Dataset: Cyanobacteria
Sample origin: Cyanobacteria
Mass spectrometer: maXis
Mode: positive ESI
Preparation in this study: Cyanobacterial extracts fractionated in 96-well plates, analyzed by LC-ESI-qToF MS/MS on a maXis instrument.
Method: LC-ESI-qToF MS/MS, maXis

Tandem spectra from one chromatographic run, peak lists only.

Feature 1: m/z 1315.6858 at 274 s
<peaks>
671.2925 | 125
670.2899 | 313
669.2941 | 325
668.2933 | 999
</peaks>

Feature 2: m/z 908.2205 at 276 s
<peaks>
906.1555 | 999
892.1398 | 481
891.1609 | 225
890.1396 | 401
888.1400 | 308
858.1050 | 264
814.1315 | 228
677.0322 | 210
675.0294 | 225
669.3009 | 308
668.2857 | 199
597.0624 | 401
596.2572 | 199
543.9481 | 249
541.9521 | 554
515.9734 | 259
503.9804 | 186
477.9959 | 233
477.9711 | 192
347.8830 | 220
299.1551 | 360
281.1501 | 189
245.1149 | 186
201.1212 | 238
200.1273 | 269
184.0972 | 197
156.1011 | 225
116.0691 | 412
</peaks>

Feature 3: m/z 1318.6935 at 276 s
<peaks>
672.2989 | 83
671.2910 | 275
670.2896 | 819
669.2946 | 554
668.2913 | 999
</peaks>

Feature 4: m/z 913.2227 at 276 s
<peaks>
911.1516 | 890
910.1556 | 999
909.1644 | 296
894.1404 | 109
893.1542 | 342
892.1406 | 492
891.1483 | 274
861.1146 | 172
860.1130 | 270
859.1104 | 159
824.1477 | 120
816.1245 | 157
795.0883 | 124
719.0477 | 118
679.0300 | 118
678.0242 | 161
677.0303 | 272
668.2972 | 183
597.2537 | 120
597.0449 | 131
593.9886 | 124
576.3163 | 113
538.9199 | 113
428.1937 | 111
282.1072 | 109
157.0859 | 124
127.0390 | 209
116.0731 | 111
</peaks>

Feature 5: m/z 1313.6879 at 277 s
<peaks>
671.2919 | 152
670.2894 | 407
669.2971 | 367
668.2931 | 999
</peaks>

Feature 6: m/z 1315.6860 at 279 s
<peaks>
671.2915 | 243
670.2903 | 600
669.2925 | 465
668.2908 | 999
</peaks>

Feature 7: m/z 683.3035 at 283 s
<peaks>
681.4114 | 303
681.3370 | 400
680.3547 | 999
680.2925 | 582
679.3411 | 721
656.2961 | 297
652.2983 | 515
639.2526 | 539
624.2687 | 333
605.6486 | 357
600.2155 | 400
532.2686 | 521
524.7195 | 321
518.9921 | 351
514.2885 | 339
495.1830 | 309
487.7150 | 339
483.2020 | 400
401.1371 | 345
389.2821 | 303
369.0929 | 339
358.1052 | 327
353.1696 | 363
333.1576 | 315
204.1304 | 369
173.1332 | 309
170.0393 | 363
152.0645 | 309
</peaks>

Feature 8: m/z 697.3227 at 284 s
<peaks>
695.2914 | 349
694.2928 | 999
687.8265 | 184
660.3848 | 196
660.3006 | 303
653.2678 | 204
608.5118 | 215
599.8889 | 188
556.2225 | 288
513.2029 | 196
497.2114 | 434
480.7356 | 181
469.1920 | 254
465.1407 | 200
453.1430 | 184
434.2329 | 196
421.2495 | 188
400.1434 | 234
362.1539 | 181
335.1596 | 196
310.0315 | 204
307.1582 | 200
289.1700 | 184
287.1568 | 196
277.1436 | 223
249.0790 | 242
215.0298 | 200
180.8788 | 215
</peaks>

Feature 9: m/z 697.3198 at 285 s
<peaks>
695.3766 | 267
695.3039 | 439
694.2726 | 999
682.3379 | 267
662.3167 | 277
661.3145 | 262
660.3121 | 356
642.3002 | 372
613.7512 | 256
560.7145 | 293
539.6289 | 272
535.2137 | 330
531.7446 | 267
530.1902 | 262
497.2136 | 502
480.8278 | 246
477.2123 | 246
475.1290 | 246
439.1859 | 277
361.2339 | 288
353.1666 | 445
338.1084 | 560
335.0857 | 319
321.1414 | 330
249.0799 | 382
229.0980 | 283
179.0824 | 330
126.0926 | 283
</peaks>

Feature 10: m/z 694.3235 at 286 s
<peaks>
681.2624 | 291
661.3134 | 322
660.3079 | 354
563.1956 | 317
535.2183 | 476
500.6760 | 333
497.2088 | 481
464.9782 | 312
461.1588 | 269
449.1459 | 999
447.1235 | 317
403.1726 | 254
399.1434 | 264
398.1307 | 275
389.2394 | 312
354.1927 | 296
353.1722 | 349
346.1575 | 285
340.1091 | 259
339.1535 | 322
338.1115 | 264
335.1597 | 338
321.2413 | 254
300.1339 | 259
279.0885 | 275
249.0456 | 254
227.1895 | 301
204.0584 | 386
</peaks>

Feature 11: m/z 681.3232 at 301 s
<peaks>
679.3533 | 524
679.2867 | 603
678.2805 | 772
672.8073 | 544
644.2445 | 445
610.2653 | 495
598.4471 | 564
585.4150 | 455
553.2161 | 514
482.2156 | 949
481.2130 | 801
469.1575 | 574
466.1626 | 445
443.1368 | 495
438.1934 | 485
435.1705 | 455
398.1060 | 445
387.1572 | 485
377.0987 | 505
354.1817 | 495
338.1112 | 455
321.1499 | 871
249.0850 | 603
238.1149 | 475
226.0752 | 544
205.0611 | 999
201.0350 | 465
195.0733 | 475
</peaks>

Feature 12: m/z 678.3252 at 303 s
<peaks>
676.2925 | 319
662.2891 | 361
652.1786 | 326
645.2709 | 312
637.2852 | 312
634.3542 | 333
625.2261 | 347
598.2435 | 506
597.2219 | 381
595.2687 | 312
535.2169 | 659
482.2119 | 513
481.2183 | 999
451.1549 | 305
449.1490 | 340
372.1886 | 444
353.1599 | 374
335.1564 | 583
325.1081 | 326
307.1376 | 395
278.1220 | 465
277.1770 | 312
265.0748 | 305
196.0892 | 319
142.0451 | 298
138.0515 | 298
122.0808 | 381
107.0874 | 347
</peaks>

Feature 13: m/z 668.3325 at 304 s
<peaks>
666.2803 | 465
665.4068 | 404
652.2436 | 427
632.3220 | 465
625.2228 | 435
623.2747 | 580
623.2321 | 702
583.2316 | 999
565.2228 | 572
551.7368 | 389
536.7020 | 389
468.2003 | 694
467.2418 | 420
467.1966 | 557
422.2020 | 939
378.1583 | 747
370.1532 | 862
339.1512 | 519
327.1129 | 442
322.1404 | 435
314.3454 | 442
274.1472 | 412
271.0952 | 404
249.0854 | 656
230.1582 | 549
226.9495 | 687
115.0570 | 519
101.0550 | 412
</peaks>

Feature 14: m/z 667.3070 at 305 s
<peaks>
648.2864 | 302
646.3205 | 265
623.2279 | 409
614.0120 | 228
591.1488 | 237
587.2559 | 311
583.2430 | 325
558.2619 | 246
538.7783 | 246
527.2250 | 251
467.1985 | 999
450.1685 | 237
449.1536 | 256
437.1987 | 223
422.2021 | 335
408.3387 | 218
378.1815 | 223
339.1519 | 302
321.1434 | 348
313.1787 | 251
312.1865 | 269
295.1252 | 214
249.0940 | 348
244.1351 | 232
224.0912 | 218
213.1055 | 223
178.0868 | 214
175.0972 | 232
</peaks>

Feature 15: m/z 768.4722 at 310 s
<peaks>
755.3507 | 554
754.3676 | 470
752.3672 | 705
751.4135 | 613
708.3716 | 487
679.8859 | 428
651.3955 | 479
593.1967 | 412
500.1991 | 420
484.2930 | 479
452.8126 | 437
420.2028 | 420
418.2369 | 395
406.2178 | 504
378.1929 | 462
352.2215 | 604
324.2543 | 403
306.2096 | 647
295.1618 | 437
263.0761 | 403
244.1303 | 873
210.1596 | 403
200.1286 | 386
193.1438 | 395
192.1374 | 999
188.1164 | 462
170.1146 | 386
116.0699 | 445
</peaks>

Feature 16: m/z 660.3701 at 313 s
<peaks>
658.2972 | 115
645.3167 | 201
644.3129 | 176
643.3170 | 369
642.3182 | 999
612.2898 | 208
611.2856 | 134
610.2869 | 569
561.3116 | 103
528.0286 | 126
475.2840 | 115
341.1622 | 97
312.1225 | 111
311.1271 | 107
308.2818 | 97
292.1134 | 107
280.1059 | 160
275.1452 | 118
261.1494 | 101
252.1003 | 136
244.1316 | 130
234.1151 | 101
230.1545 | 302
199.1084 | 97
198.1095 | 176
175.1101 | 99
174.0906 | 153
160.0729 | 99
</peaks>

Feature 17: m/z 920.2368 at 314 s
<peaks>
918.4235 | 318
904.1638 | 999
903.3099 | 329
848.0732 | 284
819.4556 | 335
806.4693 | 267
789.9952 | 449
770.0253 | 267
677.0503 | 261
652.2433 | 290
642.3110 | 295
566.9595 | 324
559.9567 | 369
557.2743 | 261
507.9406 | 386
505.9746 | 295
491.7966 | 261
455.1992 | 261
418.9449 | 267
398.1291 | 312
392.2081 | 255
388.8853 | 261
343.8914 | 261
331.1917 | 255
314.1829 | 284
305.8550 | 272
221.1149 | 278
199.1125 | 272
</peaks>

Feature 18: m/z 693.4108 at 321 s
<peaks>
691.3924 | 361
672.3112 | 476
653.4537 | 438
631.7798 | 384
593.4097 | 361
564.7257 | 377
555.2523 | 415
547.2982 | 607
546.2916 | 999
530.2443 | 384
524.2954 | 423
502.7343 | 384
500.2790 | 407
446.2040 | 353
431.2293 | 523
424.8960 | 384
424.1785 | 361
416.6552 | 446
407.2133 | 469
389.1917 | 392
343.2274 | 400
337.1317 | 476
278.1315 | 361
259.1950 | 415
243.0952 | 369
178.9677 | 377
175.0997 | 415
135.1005 | 430
</peaks>

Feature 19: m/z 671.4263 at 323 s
<peaks>
669.4186 | 507
669.2994 | 185
668.2892 | 355
644.3770 | 170
638.2925 | 122
632.3273 | 140
583.3562 | 120
582.2802 | 172
543.3230 | 120
511.2993 | 160
510.3030 | 210
482.3011 | 215
427.2604 | 237
411.2346 | 165
385.2498 | 435
363.2330 | 135
339.1515 | 120
313.1913 | 132
263.1397 | 999
245.1252 | 160
238.1791 | 150
220.1675 | 415
217.1319 | 437
207.1035 | 130
166.0875 | 147
164.1392 | 140
134.0934 | 760
120.0805 | 175
</peaks>

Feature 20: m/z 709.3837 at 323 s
<peaks>
702.3681 | 488
696.3063 | 477
694.6743 | 544
694.3489 | 999
628.1292 | 455
618.2493 | 466
546.7001 | 511
545.3146 | 522
515.2137 | 655
492.2118 | 444
484.2276 | 455
482.6920 | 555
437.2608 | 455
400.1275 | 611
385.2371 | 511
380.1185 | 500
371.1715 | 444
364.1931 | 488
319.1898 | 455
301.1789 | 611
296.1925 | 444
291.1018 | 533
251.1157 | 577
241.0806 | 444
237.1055 | 599
236.1199 | 455
165.0838 | 533
91.9658 | 644
</peaks>

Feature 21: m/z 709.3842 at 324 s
<peaks>
696.3467 | 583
695.3707 | 512
694.3451 | 737
691.0247 | 607
659.9970 | 523
648.8545 | 500
620.4042 | 571
528.2859 | 523
519.7273 | 642
479.2409 | 999
417.2125 | 571
397.4477 | 618
355.3058 | 547
353.6574 | 523
341.2108 | 512
300.9998 | 523
294.9648 | 630
261.1436 | 523
250.1616 | 500
244.1679 | 500
241.1026 | 523
233.1546 | 571
226.1650 | 512
208.0728 | 607
199.1157 | 595
187.1517 | 500
164.9204 | 547
136.0830 | 512
</peaks>

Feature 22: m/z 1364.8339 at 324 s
<peaks>
695.3680 | 121
694.3680 | 453
693.3605 | 999
</peaks>

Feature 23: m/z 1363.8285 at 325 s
<peaks>
695.3685 | 108
694.3663 | 507
693.3624 | 999
</peaks>

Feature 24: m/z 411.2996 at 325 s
<peaks>
409.3009 | 290
393.2584 | 352
373.1646 | 214
364.6706 | 219
364.1939 | 205
357.6843 | 210
355.6730 | 236
355.1661 | 776
354.2717 | 201
343.1914 | 223
335.1333 | 214
316.6644 | 245
305.1009 | 210
288.9236 | 201
281.1344 | 254
255.1177 | 451
241.1301 | 219
240.1311 | 290
221.9092 | 223
215.0386 | 201
210.0956 | 219
188.0261 | 219
187.0539 | 241
184.0723 | 196
179.1039 | 219
156.0395 | 999
151.1093 | 210
120.0833 | 290
</peaks>

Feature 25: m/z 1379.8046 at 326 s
<peaks>
712.3372 | 60
711.3361 | 198
710.3380 | 430
709.3353 | 999
694.3654 | 58
693.3533 | 117
</peaks>

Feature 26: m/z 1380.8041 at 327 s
<peaks>
712.3383 | 51
711.3390 | 140
710.3375 | 492
709.3361 | 999
693.3597 | 43
</peaks>

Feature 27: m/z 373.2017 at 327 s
<peaks>
371.1621 | 78
364.6766 | 76
364.3081 | 45
364.1718 | 272
356.1702 | 144
355.6675 | 445
355.1665 | 999
353.2676 | 63
331.1894 | 50
314.3744 | 49
314.1204 | 42
297.1394 | 43
293.2078 | 89
291.1469 | 45
281.1470 | 51
276.0556 | 43
256.1010 | 46
244.1684 | 44
243.1549 | 68
242.1206 | 49
229.1406 | 61
219.1083 | 54
202.0672 | 45
188.0378 | 112
120.0812 | 157
115.9148 | 48
103.0513 | 44
97.9353 | 43
</peaks>

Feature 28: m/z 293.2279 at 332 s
<peaks>
291.1928 | 999
277.1474 | 119
273.2109 | 217
255.1718 | 149
249.1871 | 117
240.0349 | 160
237.1772 | 122
237.1247 | 122
235.0362 | 119
233.0697 | 133
221.9951 | 141
214.0085 | 119
200.0829 | 133
176.9031 | 141
176.0704 | 128
175.1106 | 122
174.8974 | 144
171.1000 | 152
168.9956 | 163
160.1320 | 326
154.0365 | 152
141.1064 | 125
138.0562 | 128
134.9018 | 138
127.0171 | 157
111.0439 | 217
109.0256 | 122
51.9333 | 130
</peaks>

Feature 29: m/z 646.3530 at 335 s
<peaks>
631.2974 | 143
630.3002 | 428
629.3021 | 401
628.2962 | 999
600.3580 | 63
597.2781 | 77
577.2747 | 64
552.2752 | 89
504.2133 | 64
500.8857 | 67
477.1440 | 69
443.7265 | 72
375.1352 | 123
373.1324 | 80
345.2015 | 58
327.2321 | 69
299.1008 | 64
293.2086 | 292
276.1631 | 180
275.1271 | 58
244.1344 | 85
225.0474 | 71
224.0470 | 136
202.9357 | 71
184.0948 | 59
173.0367 | 58
147.0775 | 80
116.0709 | 59
</peaks>

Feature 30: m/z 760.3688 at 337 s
<peaks>
758.3949 | 745
758.3558 | 462
743.6273 | 565
743.3128 | 697
742.4235 | 556
742.3092 | 650
740.3690 | 641
740.3207 | 565
724.3822 | 452
716.2866 | 669
708.3785 | 452
706.2564 | 471
690.1940 | 462
681.4293 | 452
679.3220 | 443
652.2606 | 565
651.2644 | 518
611.2993 | 471
601.3670 | 999
581.2785 | 481
539.6803 | 471
533.0535 | 452
345.2036 | 452
333.1511 | 471
293.2044 | 462
195.1404 | 443
136.1086 | 481
116.0721 | 481
</peaks>

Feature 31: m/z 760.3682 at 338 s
<peaks>
758.2828 | 606
757.3763 | 337
744.3066 | 581
742.3001 | 999
740.3618 | 306
719.3126 | 493
718.2862 | 331
717.2878 | 393
716.2871 | 300
664.3039 | 381
655.3702 | 306
653.2267 | 312
651.2531 | 331
633.2379 | 543
604.2516 | 550
597.2809 | 306
581.2930 | 343
578.0018 | 312
558.9967 | 387
541.2485 | 356
426.1843 | 418
421.2307 | 524
389.1021 | 381
279.1254 | 393
253.1480 | 293
152.1041 | 306
114.1285 | 368
109.1191 | 325
</peaks>

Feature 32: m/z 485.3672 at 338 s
<peaks>
483.1218 | 105
465.2620 | 102
465.2105 | 110
461.2918 | 105
446.0266 | 133
444.1391 | 120
440.1835 | 107
437.3160 | 133
425.1269 | 115
419.1726 | 175
405.2594 | 175
401.1579 | 110
375.1339 | 201
373.2515 | 366
373.1367 | 282
372.2509 | 999
372.1852 | 99
341.0900 | 102
324.1476 | 133
271.1219 | 133
224.0933 | 136
224.0605 | 99
172.1218 | 115
162.9436 | 107
147.0425 | 105
138.0937 | 105
123.0799 | 136
100.0735 | 112
</peaks>

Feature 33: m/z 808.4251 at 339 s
<peaks>
806.3672 | 999
804.7381 | 214
792.3598 | 188
788.3344 | 232
774.4127 | 210
752.3098 | 304
696.3116 | 181
694.2766 | 181
652.3044 | 253
651.2590 | 228
607.2430 | 174
584.2664 | 163
512.2296 | 181
495.2004 | 181
492.2220 | 214
488.1821 | 177
482.2474 | 163
427.6744 | 177
392.0400 | 163
315.1877 | 206
307.0787 | 192
299.0562 | 174
296.2104 | 159
289.1132 | 177
217.1245 | 166
175.0739 | 163
157.0767 | 163
123.0281 | 170
</peaks>

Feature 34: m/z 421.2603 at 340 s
<peaks>
418.1402 | 216
382.7582 | 240
377.1703 | 216
363.3060 | 230
362.6615 | 216
355.1750 | 312
337.2037 | 235
321.7197 | 240
321.2388 | 293
321.1420 | 999
315.7623 | 226
310.1828 | 216
304.0595 | 221
295.9536 | 230
295.1805 | 211
289.7733 | 303
289.1469 | 235
277.1078 | 230
275.0084 | 230
259.0164 | 226
221.0549 | 394
201.1342 | 226
199.9957 | 250
178.0563 | 226
175.0844 | 211
155.1103 | 283
146.9843 | 408
113.0597 | 207
</peaks>

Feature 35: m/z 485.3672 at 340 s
<peaks>
483.0911 | 97
459.1915 | 86
448.0880 | 86
442.1980 | 150
431.1958 | 95
427.2589 | 88
421.4915 | 93
378.6700 | 101
375.1356 | 225
374.2562 | 127
373.2548 | 405
373.1364 | 126
372.2504 | 999
366.2018 | 78
345.1956 | 88
343.2284 | 101
327.2610 | 89
309.1814 | 97
303.0576 | 88
293.2063 | 280
286.8507 | 84
234.1860 | 84
226.2520 | 82
162.9436 | 78
154.1181 | 82
123.0839 | 86
116.0712 | 89
80.0182 | 89
</peaks>

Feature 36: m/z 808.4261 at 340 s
<peaks>
806.3596 | 999
790.8393 | 88
778.3324 | 138
764.3491 | 105
762.3350 | 136
750.3000 | 85
748.3338 | 85
736.3171 | 109
653.2587 | 107
651.2639 | 105
627.2584 | 83
616.3130 | 85
563.2671 | 88
562.2947 | 86
553.2826 | 93
537.1086 | 102
456.3136 | 107
390.2415 | 92
353.1790 | 81
327.1243 | 85
322.1445 | 81
294.1626 | 85
263.1155 | 81
256.1677 | 88
249.0867 | 80
247.1403 | 99
200.1308 | 100
145.1018 | 93
</peaks>

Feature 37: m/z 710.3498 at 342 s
<peaks>
708.2013 | 684
707.4146 | 738
696.3419 | 477
692.3091 | 495
667.2733 | 486
666.2849 | 540
651.2715 | 531
628.3793 | 504
592.2333 | 621
569.2181 | 531
551.2089 | 594
464.2038 | 513
414.1433 | 774
412.1394 | 585
364.1631 | 477
362.1708 | 504
359.2112 | 846
358.2072 | 441
339.1506 | 675
321.1407 | 747
308.0903 | 468
254.2241 | 999
253.2162 | 450
251.1161 | 450
249.0824 | 936
224.0810 | 486
203.1397 | 468
162.0126 | 468
</peaks>

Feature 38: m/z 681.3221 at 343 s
<peaks>
679.4694 | 212
679.2795 | 545
678.3621 | 276
678.2731 | 999
665.2488 | 231
664.2626 | 227
663.2614 | 189
662.2640 | 310
660.2519 | 238
632.2290 | 254
630.2341 | 242
581.2162 | 307
567.2260 | 322
549.7571 | 219
535.2098 | 246
522.2115 | 193
481.2189 | 219
451.1633 | 197
364.1821 | 227
287.8825 | 219
279.1216 | 204
263.1022 | 197
249.0830 | 613
235.2008 | 201
224.0870 | 250
222.1106 | 246
138.0561 | 193
113.1251 | 219
</peaks>

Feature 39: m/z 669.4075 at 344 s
<peaks>
667.2747 | 844
652.3039 | 656
638.2981 | 778
633.3610 | 418
594.2701 | 565
571.2626 | 999
566.7795 | 434
522.2919 | 852
476.2172 | 516
457.1839 | 483
446.1512 | 409
425.2348 | 409
422.1902 | 573
407.2271 | 802
399.2538 | 459
351.1838 | 426
328.1269 | 950
321.2396 | 950
315.1868 | 516
299.1576 | 606
295.1229 | 631
262.9694 | 426
241.0835 | 426
232.0889 | 409
218.1542 | 745
141.0930 | 475
134.0963 | 647
106.0724 | 426
</peaks>

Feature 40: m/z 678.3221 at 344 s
<peaks>
662.2468 | 565
660.2553 | 756
634.2542 | 486
622.2083 | 617
581.2250 | 460
567.2628 | 452
481.2171 | 513
427.1259 | 426
425.0968 | 417
391.2472 | 591
384.1675 | 443
371.1559 | 478
326.1379 | 452
325.0643 | 460
323.1264 | 504
322.1514 | 443
321.1386 | 999
310.1748 | 478
294.0013 | 573
292.1091 | 617
277.1088 | 452
253.0838 | 469
250.0887 | 426
249.0860 | 426
239.0980 | 408
221.0557 | 486
207.0976 | 408
104.0695 | 426
</peaks>

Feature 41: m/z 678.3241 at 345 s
<peaks>
675.4291 | 491
675.3646 | 590
660.2719 | 598
606.2393 | 442
582.2189 | 467
581.2312 | 540
578.1856 | 475
536.1976 | 418
522.2019 | 630
518.2111 | 418
514.2913 | 450
480.1815 | 655
437.1909 | 409
425.1491 | 409
423.2107 | 409
388.2255 | 606
363.1194 | 467
339.1411 | 418
322.1428 | 409
321.1413 | 999
309.1762 | 418
307.1248 | 516
293.2130 | 663
277.1181 | 704
249.0836 | 598
240.0614 | 409
218.1889 | 524
211.1543 | 418
</peaks>

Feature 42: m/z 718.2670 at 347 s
<peaks>
716.3474 | 217
715.3575 | 142
702.3459 | 160
700.3391 | 617
699.3438 | 307
698.5309 | 142
698.3388 | 999
656.1780 | 133
655.2882 | 122
571.4148 | 124
563.1354 | 122
518.1829 | 131
492.2006 | 127
491.1535 | 176
447.1251 | 120
446.2712 | 142
404.0443 | 181
371.1607 | 167
368.1551 | 192
365.2630 | 124
363.1868 | 129
352.1435 | 185
320.0563 | 147
280.1115 | 124
254.1391 | 267
213.0869 | 124
154.0860 | 457
116.0714 | 188
</peaks>

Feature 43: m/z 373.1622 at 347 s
<peaks>
371.2271 | 40
371.1632 | 202
370.1660 | 40
355.3486 | 54
350.1987 | 40
333.0543 | 43
315.1980 | 55
309.1867 | 42
295.2057 | 51
294.2108 | 191
293.2089 | 999
293.1409 | 62
291.1921 | 54
276.1295 | 55
275.2044 | 46
273.2867 | 53
235.0926 | 46
226.9003 | 45
218.1944 | 52
215.0083 | 42
197.9901 | 44
166.7978 | 52
110.1058 | 43
109.1058 | 62
</peaks>

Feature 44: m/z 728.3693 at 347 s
<peaks>
725.4860 | 109
720.7559 | 115
713.3038 | 195
712.3039 | 367
711.3041 | 425
710.3070 | 999
695.3372 | 135
680.3340 | 113
680.2652 | 155
678.2869 | 119
611.2627 | 141
572.3141 | 115
539.2789 | 115
511.0960 | 117
495.1855 | 159
473.2239 | 131
441.1974 | 145
380.1274 | 111
364.1132 | 149
362.1121 | 121
316.1101 | 119
310.1210 | 115
288.9385 | 111
270.0856 | 111
266.1141 | 137
254.1580 | 179
229.2352 | 129
184.0899 | 119
</peaks>

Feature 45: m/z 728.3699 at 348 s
<peaks>
726.8312 | 48
713.3074 | 93
712.3046 | 421
711.3049 | 339
710.3032 | 999
682.2848 | 73
680.2741 | 107
679.2891 | 141
678.2778 | 124
646.8190 | 50
521.0037 | 50
497.1783 | 67
496.1907 | 82
495.1941 | 148
415.2164 | 72
382.1260 | 49
374.1347 | 51
364.1135 | 53
362.1137 | 91
335.1999 | 49
326.1404 | 90
298.1430 | 102
282.1484 | 52
276.1644 | 53
229.1024 | 48
199.1117 | 97
158.0920 | 49
116.0724 | 96
</peaks>

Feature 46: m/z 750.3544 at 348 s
<peaks>
748.4471 | 644
748.3087 | 744
737.3350 | 600
732.3535 | 577
732.2806 | 844
730.3469 | 666
704.2744 | 610
665.7814 | 522
655.2978 | 700
619.3051 | 622
617.2834 | 533
550.2433 | 533
534.1800 | 544
495.2163 | 799
426.1589 | 954
416.9942 | 577
402.2753 | 666
339.1548 | 999
321.2104 | 566
321.1386 | 588
315.1891 | 522
302.0964 | 588
270.0821 | 533
267.1536 | 566
247.1383 | 566
216.1533 | 610
196.1018 | 588
173.2055 | 622
</peaks>

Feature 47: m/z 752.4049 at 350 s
<peaks>
750.2939 | 999
749.3178 | 100
736.3622 | 102
735.3367 | 100
734.4271 | 122
733.3271 | 113
732.3409 | 142
708.3059 | 111
696.3094 | 140
663.2469 | 125
656.5408 | 96
653.2633 | 98
627.5967 | 107
618.8343 | 96
570.2586 | 89
546.2594 | 96
528.2406 | 96
422.2274 | 93
374.1537 | 91
366.1827 | 105
343.2143 | 89
306.1352 | 91
227.0828 | 107
226.9526 | 165
192.1373 | 89
192.0794 | 100
159.0767 | 94
134.0538 | 89
</peaks>

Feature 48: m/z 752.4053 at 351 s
<peaks>
750.3091 | 803
737.3395 | 338
736.4431 | 407
735.4286 | 740
735.3493 | 745
735.3073 | 449
734.4167 | 999
734.3304 | 957
733.3301 | 465
732.3203 | 983
716.3745 | 365
710.3171 | 344
708.3760 | 470
708.3314 | 391
700.2886 | 397
662.3300 | 312
657.2975 | 301
655.2952 | 534
652.2596 | 370
651.2721 | 317
637.3001 | 301
620.8554 | 349
596.2815 | 492
499.2305 | 375
455.1975 | 481
384.1310 | 407
249.0881 | 513
226.9509 | 687
</peaks>

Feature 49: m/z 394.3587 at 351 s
<peaks>
392.3094 | 999
373.6919 | 310
368.1926 | 426
365.2776 | 372
361.1138 | 403
355.6782 | 325
351.1371 | 387
336.1766 | 318
327.1017 | 310
325.1378 | 310
319.2020 | 325
315.1916 | 635
309.1630 | 581
295.1026 | 333
293.2052 | 535
281.1744 | 325
280.1743 | 310
268.2143 | 356
252.1431 | 349
250.0589 | 395
213.1040 | 349
202.0901 | 318
189.0441 | 341
174.1336 | 356
173.0980 | 341
163.1124 | 333
156.9805 | 349
146.1017 | 349
</peaks>

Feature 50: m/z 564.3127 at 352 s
<peaks>
562.2802 | 424
561.2851 | 377
553.2014 | 433
539.1903 | 396
528.7209 | 424
524.2102 | 452
523.0992 | 462
495.4322 | 443
492.3147 | 386
465.5497 | 414
451.4135 | 433
428.6752 | 471
427.2715 | 396
425.1313 | 386
404.6771 | 443
399.7249 | 584
326.2403 | 528
294.9420 | 386
293.2120 | 999
291.0762 | 414
288.9279 | 396
237.1224 | 358
228.9547 | 414
202.0364 | 424
201.1437 | 471
197.1312 | 509
163.0717 | 367
147.0750 | 358
</peaks>

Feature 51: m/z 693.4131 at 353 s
<peaks>
691.3646 | 368
685.5954 | 415
674.2794 | 434
668.4225 | 481
643.5233 | 377
559.3917 | 490
546.2936 | 782
542.6797 | 434
493.2599 | 434
493.0478 | 434
441.2866 | 424
431.2238 | 980
424.1821 | 509
383.2571 | 490
371.1600 | 368
367.1778 | 415
289.1613 | 368
266.1136 | 519
250.1408 | 368
247.1788 | 368
220.1206 | 387
216.0918 | 453
202.0905 | 387
187.1122 | 424
180.0463 | 547
165.0853 | 424
134.0989 | 999
74.9889 | 462
</peaks>
